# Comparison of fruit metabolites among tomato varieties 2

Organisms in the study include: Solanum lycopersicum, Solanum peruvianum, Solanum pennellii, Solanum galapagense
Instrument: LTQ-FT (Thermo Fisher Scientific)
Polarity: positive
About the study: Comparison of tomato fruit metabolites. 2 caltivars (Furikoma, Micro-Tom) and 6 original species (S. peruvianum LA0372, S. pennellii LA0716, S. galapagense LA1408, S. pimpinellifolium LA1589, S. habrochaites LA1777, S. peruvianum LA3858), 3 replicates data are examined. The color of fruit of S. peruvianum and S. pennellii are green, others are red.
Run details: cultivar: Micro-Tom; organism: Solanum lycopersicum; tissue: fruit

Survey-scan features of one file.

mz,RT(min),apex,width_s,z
441.323,46.26,3.1e4,17,-
414.317,46.26,2.1e4,19,-
651.446,46.26,1.6e4,36,-
590.429,46.26,1.4e4,9,-
472.358,46.26,1.0e4,17,-
428.332,46.26,9.1e3,13,-
414.327,46.26,7.5e3,14,-
378.020,46.29,1.0e4,77,-
419.278,46.34,3.1e4,21,-
435.253,46.37,2.7e4,21,-
397.296,46.37,2.6e4,16,-
442.355,46.37,1.9e4,18,-
370.296,46.39,3.1e4,10,-
740.528,46.39,9.9e3,42,-
610.216,46.39,8.7e3,14,-
419.272,46.39,6.7e3,13,-
308.001,46.42,2.7e4,48,-
309.999,46.42,2.6e4,38,-
758.588,46.42,2.4e4,82,1
266.233,46.42,2.1e4,77,-
609.241,46.42,1.2e4,11,-
787.590,46.42,1.0e4,61,-
379.044,46.42,8.8e3,32,-
353.270,46.45,1.4e4,10,-
235.175,46.45,1.0e4,48,-
610.298,46.45,1.0e4,18,-
1101.662,46.47,1.1e4,24,-
377.047,46.50,9.0e3,19,-
540.623,46.50,6.2e3,31,-
788.553,46.53,1.3e4,21,-
540.604,46.55,1.3e4,31,3
502.365,46.55,7.3e3,19,-
610.306,46.58,4.9e3,11,-
378.040,46.61,5.2e4,19,-
415.199,46.61,1.2e4,13,-
759.546,46.66,1.3e4,21,-
380.043,46.69,7.1e3,28,-
818.416,46.71,1.3e4,68,-
784.557,46.71,8.3e3,15,-
376.050,46.74,7.2e3,42,-
718.533,46.77,5.0e4,135,-
1132.746,46.80,9.1e3,16,-
785.575,46.80,6.9e3,10,-
716.469,46.80,5.5e3,15,-
540.938,46.82,8.6e3,16,-
609.312,46.82,7.3e3,18,-
810.455,46.85,5.5e3,13,-
810.383,46.88,8.2e3,32,-
719.535,46.90,7.9e3,16,-
716.551,46.93,1.7e4,117,-
716.509,46.96,7.6e4,114,-
308.001,46.96,2.6e4,42,-
470.358,46.96,1.4e4,24,-
379.035,46.96,1.4e4,52,-
771.578,46.96,1.0e4,16,-
783.576,46.96,8.9e3,19,-
1120.733,46.96,7.9e3,13,-
378.039,46.99,5.1e4,8,-
540.604,46.99,1.5e4,18,-
327.272,46.99,1.4e4,32,-
1124.647,46.99,1.4e4,23,-
810.939,46.99,9.2e3,42,-
611.278,46.99,9.1e3,18,-
381.037,47.01,2.9e4,97,-
403.234,47.01,2.5e4,8,-
818.916,47.01,1.0e4,10,-
718.515,47.01,8.9e3,41,-
469.348,47.01,7.4e3,52,-
540.957,47.01,5.4e3,11,-
810.531,47.04,8.3e3,34,-
716.566,47.04,6.8e3,19,-
1103.710,47.07,1.4e4,103,-
1139.618,47.07,1.3e4,24,-
1253.539,47.07,1.2e4,26,-
610.297,47.07,1.2e4,37,-
1366.853,47.12,1.5e4,36,-
810.886,47.12,1.0e4,57,-
223.395,47.12,9.8e3,15,-
1123.722,47.12,6.3e3,15,-
716.467,47.12,6.3e3,19,-
379.040,47.15,6.7e4,13,-
716.540,47.15,4.2e4,143,-
717.513,47.15,3.5e4,112,-
758.589,47.15,2.1e4,183,-
719.534,47.15,1.0e4,11,-
610.262,47.17,7.5e3,42,-
378.044,47.20,1.6e4,5,-
378.041,47.23,4.7e4,8,-
1118.690,47.23,9.5e3,26,-
345.283,47.23,8.9e3,15,-
760.562,47.25,6.3e3,15,-
482.326,47.28,1.4e4,23,-
609.312,47.36,8.0e3,20,-
249.206,47.39,1.3e4,8,-
540.622,47.42,8.7e3,26,-
378.020,47.42,6.5e3,25,-
717.544,47.44,1.8e4,92,-
540.604,47.44,1.7e4,26,-
716.466,47.44,6.4e3,10,-
759.592,47.47,1.2e4,7,-
541.615,47.47,1.1e4,15,-
740.526,47.50,1.5e4,26,-
470.357,47.50,9.6e3,6,-
266.233,47.58,1.8e4,91,-
758.544,47.61,2.1e4,23,1
398.253,47.61,1.2e4,11,-
309.998,47.63,2.5e4,49,-
1132.747,47.63,8.7e3,21,-
786.587,47.66,2.0e4,25,-
1124.647,47.66,1.4e4,12,-
1142.664,47.66,9.2e3,18,-
379.043,47.66,8.8e3,39,-
754.544,47.66,8.5e3,26,-
540.938,47.72,1.3e4,13,-
717.555,47.72,1.1e4,114,-
376.050,47.72,8.0e3,122,-
381.032,47.72,6.2e3,29,-
818.920,47.74,1.3e4,8,-
376.023,47.74,8.8e3,83,-
811.402,47.77,9.5e3,75,-
787.592,47.77,6.3e3,13,-
308.001,47.80,2.6e4,52,-
553.598,47.83,1.3e4,26,-
469.346,47.83,6.5e3,11,-
782.572,47.85,1.5e4,20,-
610.305,47.85,8.5e3,101,-
541.275,47.85,6.9e3,16,-
758.506,47.85,5.0e3,10,-
784.569,47.88,7.5e3,20,-
266.233,47.93,2.0e4,20,-
746.568,47.93,6.8e3,16,-
381.037,47.96,2.4e4,15,-
610.297,47.96,1.5e4,133,-
1271.737,47.96,1.3e4,94,1
540.605,47.96,1.2e4,38,3
470.359,47.96,1.1e4,23,-
726.363,47.96,8.8e3,21,-
235.182,47.99,6.3e4,20,-
309.998,47.99,2.4e4,26,-
758.602,48.02,1.3e4,23,1
786.623,48.02,6.3e3,11,-
810.954,48.02,5.0e3,11,-
702.541,48.07,8.3e3,11,-
249.206,48.10,1.6e4,82,-
663.457,48.15,8.7e3,12,-
680.484,48.18,1.0e4,35,-
810.385,48.18,9.2e3,29,-
818.417,48.21,1.1e4,40,-
840.552,48.26,1.9e4,15,-
823.527,48.29,1.4e4,13,1
594.380,48.29,6.2e3,10,-
541.618,48.32,1.1e4,18,-
309.999,48.34,2.1e4,21,-
379.044,48.34,1.2e4,22,-
470.357,48.34,1.1e4,35,-
1123.723,48.34,6.7e3,39,-
1495.755,48.37,1.1e4,12,-
470.360,48.37,9.0e3,22,-
746.566,48.40,9.2e3,22,-
308.001,48.43,2.5e4,23,-
1140.625,48.43,8.2e3,12,-
759.545,48.43,8.1e3,17,-
609.312,48.43,7.8e3,35,-
381.037,48.48,2.4e4,30,-
689.498,48.48,1.3e4,27,-
702.540,48.48,1.1e4,27,-
380.041,48.51,8.0e3,86,-
309.999,48.54,2.5e4,35,-
424.365,48.54,1.1e4,8,-
810.939,48.54,8.8e3,56,-
759.593,48.57,1.0e4,55,-
688.495,48.62,2.6e4,74,-
570.460,48.62,1.3e4,22,-
1102.658,48.62,7.6e3,27,-
236.177,48.62,6.7e3,13,-
609.240,48.62,4.5e3,20,-
540.604,48.65,1.4e4,90,-
758.555,48.68,4.1e4,146,-
658.512,48.71,1.7e4,24,-
680.484,48.71,1.0e4,10,-
812.422,48.71,6.7e3,8,-
540.622,48.71,6.3e3,15,-
788.614,48.74,1.4e4,116,-
526.434,48.76,7.8e3,12,-
1101.661,48.76,5.8e3,18,-
376.023,48.79,5.4e3,20,-
1495.771,48.82,1.1e4,15,-
811.403,48.82,9.6e3,65,-
379.035,48.87,1.4e4,103,-
810.607,48.87,8.7e3,22,-
378.020,48.87,6.9e3,68,-
379.031,48.87,6.3e3,8,-
786.587,48.90,1.9e4,13,1
469.348,48.90,8.8e3,76,-
810.377,48.90,6.9e3,35,-
541.275,48.90,5.8e3,14,-
610.304,48.90,5.6e3,18,-
810.452,48.93,5.5e3,12,-
236.185,48.96,6.9e4,7,-
770.574,48.96,1.1e4,23,-
610.216,48.99,7.4e3,12,-
810.887,49.02,6.2e3,15,-
249.206,49.04,1.4e4,32,-
754.543,49.04,1.3e4,37,-
540.939,49.04,1.1e4,20,-
759.593,49.10,1.1e4,8,-
309.998,49.13,2.5e4,22,-
810.939,49.13,7.0e3,15,-
570.459,49.15,2.3e4,28,-
1101.661,49.15,6.0e3,34,-
381.037,49.18,2.5e4,38,-
1139.618,49.18,1.3e4,30,-
570.327,49.18,1.0e4,15,-
376.022,49.18,6.0e3,15,-
756.560,49.24,9.1e3,20,-
609.312,49.24,7.9e3,83,-
610.305,49.29,9.0e3,22,-
611.277,49.29,7.4e3,65,-
688.479,49.29,5.9e3,8,-
739.496,49.32,1.3e4,40,-
716.496,49.32,1.0e4,19,-
376.050,49.32,6.6e3,22,-
1125.648,49.32,5.7e3,25,-
378.040,49.35,4.7e4,10,-
381.036,49.35,2.6e4,8,-
786.586,49.35,2.0e4,43,-
811.914,49.35,1.4e4,17,-
1272.739,49.35,1.0e4,10,-
380.043,49.35,7.5e3,59,-
553.597,49.35,6.8e3,13,-
738.525,49.38,1.5e4,37,-
810.437,49.38,1.3e4,37,-
540.939,49.38,1.1e4,20,-
1139.698,49.38,8.4e3,15,-
1102.665,49.38,6.5e3,43,-
526.433,49.41,1.9e4,27,-
759.557,49.41,1.5e4,17,-
1253.537,49.41,1.3e4,44,-
1140.621,49.41,9.5e3,22,-
540.956,49.41,6.7e3,24,-
1118.687,49.41,6.2e3,27,-
376.043,49.43,5.1e4,359,-
308.001,49.43,2.7e4,73,-
266.233,49.43,1.9e4,35,-
1366.850,49.43,1.4e4,34,-
810.385,49.43,1.0e4,27,-
786.623,49.43,5.2e3,12,-
381.036,49.46,2.5e4,8,-
1123.721,49.46,9.4e3,15,-
726.363,49.46,8.2e3,17,-
738.537,49.49,7.8e3,39,-
553.263,49.52,1.4e4,20,-
739.485,49.52,9.5e3,12,-
1367.853,49.52,8.6e3,14,-
378.020,49.52,6.3e3,29,-
377.033,49.52,5.9e3,32,-
738.493,49.55,2.6e4,65,-
818.416,49.55,1.2e4,30,2
780.557,49.57,8.4e3,12,-
540.622,49.57,8.0e3,17,-
1124.724,49.57,7.4e3,29,-
608.269,49.57,5.7e3,24,-
482.406,49.60,1.5e4,19,-
1380.069,49.60,9.8e3,10,-
309.998,49.63,2.8e4,38,-
614.486,49.63,1.9e4,31,-
810.939,49.63,9.5e3,17,-
1123.643,49.66,1.7e4,103,-
380.042,49.66,8.8e3,72,-
235.176,49.69,1.0e4,70,-
1120.728,49.69,8.1e3,17,-
740.530,49.69,7.2e3,21,-
336.327,49.75,1.7e4,12,-
1124.646,49.75,1.6e4,26,-
785.593,49.75,1.2e4,12,-
381.036,49.81,2.8e4,23,-
788.613,49.81,1.3e4,33,-
611.278,49.81,6.5e3,11,-
438.380,49.84,1.7e4,16,-
716.509,49.84,1.5e4,23,-
469.348,49.89,1.3e4,10,-
394.354,49.89,1.1e4,35,-
376.050,49.89,7.9e3,76,-
266.233,49.92,1.7e4,48,-
249.206,49.92,1.5e4,56,-
760.593,49.92,9.0e3,19,-
1139.695,49.92,5.6e3,18,-
308.001,49.98,2.2e4,11,-
1495.786,50.01,1.1e4,19,-
610.305,50.01,6.6e3,32,-
611.277,50.10,6.9e3,11,-
391.285,50.16,3.2e4,34,-
540.604,50.16,1.3e4,12,-
999.567,50.16,6.6e3,11,-
759.508,50.16,5.4e3,18,-
607.267,50.19,2.2e4,527,-
756.559,50.19,1.2e4,14,-
553.263,50.22,1.5e4,67,-
1123.720,50.22,8.8e3,30,-
540.605,50.25,1.7e4,12,-
482.407,50.25,1.4e4,48,-
785.593,50.25,1.1e4,30,-
382.025,50.25,6.2e3,11,-
447.384,50.28,1.8e4,25,-
842.522,50.28,1.5e4,12,-
759.593,50.28,8.1e3,12,-
236.178,50.28,5.8e3,28,-
790.563,50.33,5.6e4,107,-
1103.708,50.33,1.5e4,40,-
378.020,50.36,7.4e3,63,-
609.239,50.39,8.7e3,23,-
642.533,50.42,8.9e3,12,-
438.380,50.45,1.5e4,32,-
236.186,50.45,1.1e4,24,-
695.467,50.45,8.6e3,7,-
787.590,50.45,7.6e3,17,-
308.001,50.48,2.5e4,51,-
759.558,50.48,1.8e4,51,-
624.522,50.48,1.1e4,24,-
380.043,50.48,8.9e3,19,-
796.551,50.48,8.2e3,9,-
430.377,50.51,1.8e4,58,-
545.946,50.51,9.6e3,14,-
143.061,50.51,8.2e3,12,-
237.187,50.51,8.2e3,25,-
540.939,50.54,1.0e4,58,-
759.548,50.54,8.1e3,14,-
376.023,50.54,6.8e3,39,-
309.995,50.54,5.9e3,23,-
429.379,50.54,5.2e3,12,-
429.368,50.57,1.2e4,49,-
770.572,50.57,4.5e3,14,-
429.374,50.60,6.5e4,53,-
470.358,50.65,1.3e4,150,-
381.036,50.68,2.9e4,25,-
791.565,50.68,2.6e4,100,-
447.384,50.68,2.3e4,28,-
609.311,50.68,6.3e3,19,-
607.255,50.68,6.2e3,16,-
811.403,50.71,1.2e4,84,-
309.998,50.74,2.9e4,42,-
607.495,50.74,1.1e4,33,-
782.556,50.74,5.1e3,19,-
742.543,50.77,2.4e4,64,-
382.024,50.77,4.2e3,19,-
697.484,50.80,1.6e4,130,-
1253.535,50.80,1.2e4,9,-
806.558,50.80,9.0e3,18,-
307.997,50.80,5.5e3,19,-
818.918,50.83,1.2e4,39,-
610.305,50.83,7.3e3,46,-
235.214,50.83,5.4e3,14,-
378.039,50.89,4.9e4,86,1
810.605,50.89,1.3e4,83,-
249.206,50.89,1.2e4,9,-
376.043,50.92,4.8e4,236,-
541.616,50.92,1.1e4,30,-
790.542,50.92,7.8e3,30,-
787.590,50.92,7.1e3,12,-
540.939,51.01,1.1e4,44,-
308.001,51.04,2.5e4,32,-
352.322,51.04,1.3e4,12,-
695.468,51.10,1.1e4,23,-
378.020,51.10,8.4e3,11,-
415.199,51.13,7.0e3,14,-
782.590,51.13,5.9e3,21,-
381.036,51.15,2.4e4,16,-
308.001,51.18,3.0e4,18,-
610.297,51.18,1.4e4,42,-
743.545,51.18,1.4e4,44,-
824.556,51.18,1.4e4,9,-
608.394,51.21,2.6e4,25,1
376.023,51.21,8.5e3,62,-
376.050,51.21,7.8e3,25,-
810.399,51.24,2.5e4,12,-
786.587,51.24,1.5e4,41,-
380.043,51.24,1.0e4,44,-
796.552,51.24,1.0e4,11,-
810.887,51.24,9.0e3,32,-
1126.695,51.24,7.8e3,14,-
540.957,51.24,6.9e3,86,-
266.233,51.27,1.7e4,34,-
787.588,51.27,1.3e4,7,-
1101.659,51.27,1.2e4,21,-
759.557,51.27,1.1e4,16,-
1253.537,51.27,1.1e4,28,-
541.274,51.30,8.0e3,32,-
810.939,51.30,8.0e3,34,-
380.041,51.30,7.9e3,59,-
1123.722,51.30,7.4e3,25,-
309.998,51.39,3.1e4,37,-
1132.747,51.39,1.0e4,11,-
541.283,51.42,3.0e4,126,-
540.622,51.42,8.0e3,34,-
1118.687,51.48,6.3e3,27,-
811.403,51.51,7.1e3,14,-
540.957,51.51,7.0e3,27,-
782.543,51.54,9.4e3,36,-
611.277,51.57,7.5e3,32,-
540.939,51.60,1.3e4,29,-
